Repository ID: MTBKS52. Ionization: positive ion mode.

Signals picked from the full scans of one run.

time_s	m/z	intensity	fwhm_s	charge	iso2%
1040	686.642	4.8e1	6	-	-
1040	684.619	4.6e1	5	-	-
1040	775.577	2.8e1	6	-	-
1040	102.091	2.4e1	14	-	-
1041	688.642	6.5e1	4	-	-
1041	617.558	5.2e1	3	-	-
1041	704.670	5.0e1	7	-	-
1041	540.535	4.6e1	5	1	-
1041	702.673	4.6e1	8	-	-
1041	563.524	4.4e1	7	-	-
1041	524.514	4.4e1	5	-	-
1041	698.642	3.7e1	5	-	-
1041	740.668	2.2e1	7	-	-
1041	575.521	4.9e1	7	-	-
1041	683.633	3.5e1	2	-	-
1041	102.128	3.4e1	21	-	-
1041	429.307	2.6e1	4	-	-
1041	742.713	2.1e1	7	-	-
1041	927.249	1.6e1	2	-	-
1041	769.698	1.5e1	4	-	-
1041	124.089	1.4e1	6	-	-
1042	391.282	3.1e1	4	-	-
1042	702.390	2.1e1	4	-	-
1042	415.297	2.0e1	3	-	-
1042	630.585	5.9e1	5	-	-
1042	670.615	4.8e1	8	-	-
1042	555.563	2.7e1	10	-	-
1042	112.090	2.5e1	16	-	-
1042	746.752	2.5e1	4	-	-
1043	579.559	5.8e1	8	-	-
1043	589.531	5.1e1	4	-	-
1043	680.672	4.7e1	5	-	-
1043	716.688	3.9e1	7	-	-
1043	559.476	3.8e1	7	-	-
1043	699.648	2.9e1	4	-	-
1043	519.460	2.6e1	5	-	-
1043	507.457	2.4e1	3	-	-
1043	768.673	2.0e1	4	-	-
1043	635.608	7.1e1	10	-	-
1043	645.611	5.3e1	6	-	-
1043	567.551	5.1e1	3	-	-
1043	522.493	4.5e1	16	-	-
1043	599.506	3.6e1	3	-	-
1043	657.589	3.3e1	5	-	-
1043	452.401	3.2e1	5	-	-
1043	790.613	2.7e1	4	-	-
1043	484.382	2.3e1	4	-	-
1043	466.423	2.0e1	7	-	-
1043	761.713	1.9e1	6	-	-
1043	366.327	1.8e1	11	-	-
1043	476.417	1.6e1	5	-	-
1044	609.595	6.9e1	24	-	-
1044	629.566	4.8e1	7	-	-
1044	544.478	2.8e1	4	-	-
1044	541.533	2.5e1	6	-	-
1044	478.443	2.2e1	4	-	-
1044	583.479	1.9e1	14	-	-
1044	631.576	5.7e1	12	-	-
1044	562.528	5.1e1	9	-	-
1044	598.618	4.2e1	4	-	-
1044	641.588	4.2e1	4	-	-
1044	493.439	1.9e1	3	-	-
1044	706.507	1.9e1	2	-	-
1044	226.954	1.7e1	6	-	-
1045	674.625	6.4e1	7	-	-
1045	675.641	5.1e1	6	-	-
1045	720.682	5.1e1	5	-	-
1045	600.532	4.8e1	9	-	-
1045	686.652	4.7e1	5	-	-
1045	357.260	4.3e1	14	-	-
1045	413.269	4.3e1	8	-	-
1045	584.588	3.9e1	8	-	-
1045	691.684	3.4e1	4	-	-
1045	509.473	3.1e1	10	-	-
1045	129.989	2.9e1	18	-	-
1045	757.613	2.0e1	4	-	-
1045	541.428	1.8e1	6	-	-
1045	647.609	6.4e1	9	-	-
1045	589.540	5.7e1	5	-	-
1045	617.564	5.6e1	5	-	-
1045	539.517	4.0e1	8	-	-
1045	491.408	1.9e1	7	-	-
1045	759.674	1.6e1	4	-	-
1046	621.602	6.8e1	11	-	-
1046	535.487	4.8e1	5	-	-
1046	698.631	4.7e1	3	-	-
1046	561.511	3.7e1	8	-	-
1046	673.624	3.6e1	8	-	-
1046	508.475	3.6e1	5	-	-
1046	265.962	2.9e1	4	-	-
1046	528.545	2.1e1	3	-	-
1046	611.504	2.0e1	7	-	-
1046	733.690	1.8e1	5	-	-
1046	652.652	6.5e1	4	-	-
1046	553.539	4.7e1	16	-	-
1046	693.678	3.4e1	6	-	-
1046	583.586	3.4e1	4	-	-
1046	746.715	3.1e1	5	-	-
1046	689.551	2.9e1	4	-	-
1047	642.585	5.8e1	10	-	-
